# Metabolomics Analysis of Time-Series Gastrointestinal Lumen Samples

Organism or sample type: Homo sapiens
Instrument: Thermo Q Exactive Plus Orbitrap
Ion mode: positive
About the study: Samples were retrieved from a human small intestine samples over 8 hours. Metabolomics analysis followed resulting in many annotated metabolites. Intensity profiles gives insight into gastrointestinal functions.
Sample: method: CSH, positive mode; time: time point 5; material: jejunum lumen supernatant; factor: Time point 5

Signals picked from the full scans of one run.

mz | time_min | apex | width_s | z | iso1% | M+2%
573.1977 | 1.64 | 2.3e5 | 3 | - | - | -
514.4122 | 1.64 | 2.0e5 | 3 | - | - | -
216.0800 | 1.64 | 1.0e5 | 6 | - | - | -
214.1461 | 1.65 | 4.6e5 | 3 | - | - | -
437.2224 | 1.65 | 4.1e5 | 3 | 1 | 18 | -
505.2105 | 1.65 | 4.1e5 | 3 | - | - | -
335.2592 | 1.65 | 3.2e5 | 3 | - | - | -
734.5038 | 1.65 | 2.3e5 | 2 | - | - | -
147.0809 | 1.65 | 2.0e5 | 2 | - | - | -
304.1754 | 1.65 | 1.6e5 | 4 | - | - | -
542.4436 | 1.65 | 2.2e5 | 4 | - | - | -
443.2395 | 1.65 | 1.5e5 | 3 | - | - | -
166.0981 | 1.66 | 1.7e5 | 11 | - | - | -
385.3154 | 1.66 | 1.5e5 | 4 | - | - | -
802.6023 | 1.66 | 1.5e5 | 2 | - | - | -
199.1826 | 1.66 | 1.2e5 | 3 | - | - | -
214.1138 | 1.67 | 1.4e5 | 8 | - | - | -
594.3783 | 1.68 | 2.4e5 | 4 | - | - | -
125.1077 | 1.68 | 1.4e5 | 3 | - | - | -
379.7588 | 1.68 | 1.2e5 | 4 | - | - | -
172.1339 | 1.69 | 1.7e5 | 2 | - | - | -
352.2472 | 1.69 | 1.7e5 | 3 | - | - | -
399.2521 | 1.69 | 1.2e5 | 2 | - | - | -
214.1485 | 1.71 | 5.3e5 | 4 | - | - | -
125.9867 | 1.72 | 2.0e5 | 64 | - | - | -
391.2258 | 1.74 | 7.0e5 | 3 | 1 | 24 | -
135.1020 | 1.74 | 6.2e5 | 13 | - | - | -
491.2938 | 1.74 | 1.4e5 | 4 | - | - | -
261.2223 | 1.74 | 1.2e5 | 3 | - | - | -
214.0337 | 1.74 | 4.9e5 | 8 | - | - | -
214.1444 | 1.74 | 3.0e5 | 1 | - | - | -
443.2398 | 1.74 | 1.3e5 | 2 | - | - | -
196.1618 | 1.75 | 1.3e5 | 7 | - | - | -
198.1968 | 1.76 | 1.3e5 | 12 | - | - | -
548.3732 | 1.77 | 7.1e5 | 4 | 1 | 32 | -
214.1507 | 1.77 | 3.2e5 | 5 | - | - | -
303.2329 | 1.78 | 1.0e5 | 5 | - | - | -
246.2439 | 1.78 | 9.9e4 | 6 | - | - | -
127.5867 | 1.80 | 4.5e5 | 4 | - | - | -
127.5898 | 1.80 | 3.0e5 | 3 | - | - | -
548.3137 | 1.80 | 2.0e5 | 2 | - | - | -
1041.6904 | 1.80 | 2.0e5 | 2 | 1 | 44 | -
594.3104 | 1.80 | 1.8e5 | 3 | - | - | -
590.2977 | 1.80 | 1.6e5 | 4 | - | - | -
214.0310 | 1.81 | 4.5e5 | 7 | - | - | -
600.3271 | 1.81 | 4.4e5 | 3 | 1 | 29 | -
142.9967 | 1.81 | 1.9e5 | 12 | - | - | -
127.8376 | 1.81 | 1.3e5 | 3 | - | - | -
510.1419 | 1.81 | 1.2e5 | 4 | - | - | -
402.3593 | 1.81 | 2.6e5 | 3 | 1 | 28 | -
324.2908 | 1.81 | 2.1e5 | 3 | - | - | -
214.0747 | 1.82 | 3.8e5 | 26 | - | - | -
214.1095 | 1.82 | 2.7e5 | 9 | - | - | -
214.0668 | 1.82 | 1.5e5 | 9 | - | - | -
668.3149 | 1.82 | 1.4e5 | 4 | - | - | -
468.3104 | 1.84 | 3.8e5 | 3 | 1 | 19 | -
304.3010 | 1.84 | 1.3e5 | 3 | - | - | -
456.3700 | 1.85 | 4.0e5 | 6 | 1 | 32 | -
516.3914 | 1.85 | 3.7e5 | 5 | 1 | 30 | -
354.3014 | 1.85 | 2.9e5 | 3 | 1 | 39 | -
309.2436 | 1.85 | 2.2e5 | 4 | 1 | 28 | -
214.1169 | 1.85 | 1.3e5 | 2 | - | - | -
291.2330 | 1.85 | 1.3e5 | 3 | - | - | -
326.2700 | 1.85 | 1.2e5 | 4 | - | - | -
331.2257 | 1.85 | 1.1e5 | 3 | - | - | -
560.4179 | 1.85 | 1.1e5 | 5 | - | - | -
340.2859 | 1.87 | 3.1e5 | 6 | 1 | 11 | -
368.3173 | 1.87 | 2.6e5 | 5 | 1 | 28 | -
196.1598 | 1.87 | 1.5e5 | 32 | - | - | -
433.2941 | 1.87 | 1.3e5 | 5 | - | - | -
214.1469 | 1.88 | 4.7e5 | 9 | 1 | 11 | -
345.2412 | 1.88 | 2.0e5 | 5 | - | - | -
688.5233 | 1.88 | 1.0e5 | 3 | - | - | -
214.0361 | 1.89 | 3.5e5 | 4 | 1 | 10 | -
536.3814 | 1.89 | 3.3e5 | 3 | 1 | 37 | -
541.3368 | 1.89 | 2.7e5 | 3 | 1 | 31 | -
389.2679 | 1.89 | 2.0e5 | 6 | - | - | -
372.3488 | 1.89 | 1.9e5 | 3 | - | - | -
644.4967 | 1.89 | 1.7e5 | 3 | 1 | 20 | -
411.3116 | 1.89 | 1.5e5 | 5 | - | - | -
357.3012 | 1.89 | 1.5e5 | 3 | - | - | -
424.8982 | 1.89 | 1.1e5 | 21 | - | - | -
600.4706 | 1.90 | 2.0e5 | 3 | 1 | 31 | -
214.1130 | 1.90 | 1.2e5 | 3 | - | - | -
198.1963 | 1.90 | 1.1e5 | 8 | - | - | -
326.3794 | 1.91 | 5.4e5 | 3 | 1 | 31 | -
282.9062 | 1.91 | 1.0e5 | 3 | - | - | -
556.4438 | 1.91 | 2.6e5 | 3 | 1 | 28 | -
512.4173 | 1.93 | 3.0e5 | 3 | 1 | 29 | -
424.3647 | 1.94 | 4.1e5 | 3 | 1 | 28 | -
468.3911 | 1.94 | 3.6e5 | 3 | 1 | 33 | -
500.3964 | 1.94 | 1.5e5 | 8 | - | - | -
275.2591 | 1.94 | 1.2e5 | 3 | - | - | -
346.8822 | 1.94 | 1.2e5 | 21 | - | - | -
286.3115 | 1.94 | 1.1e5 | 4 | - | - | -
363.3118 | 1.94 | 9.8e4 | 2 | - | - | -
380.3384 | 1.95 | 2.4e5 | 4 | - | - | -
336.3120 | 1.95 | 1.7e5 | 3 | - | - | -
530.3497 | 1.95 | 1.6e5 | 3 | - | - | -
288.9231 | 1.96 | 5.3e5 | 24 | - | - | -
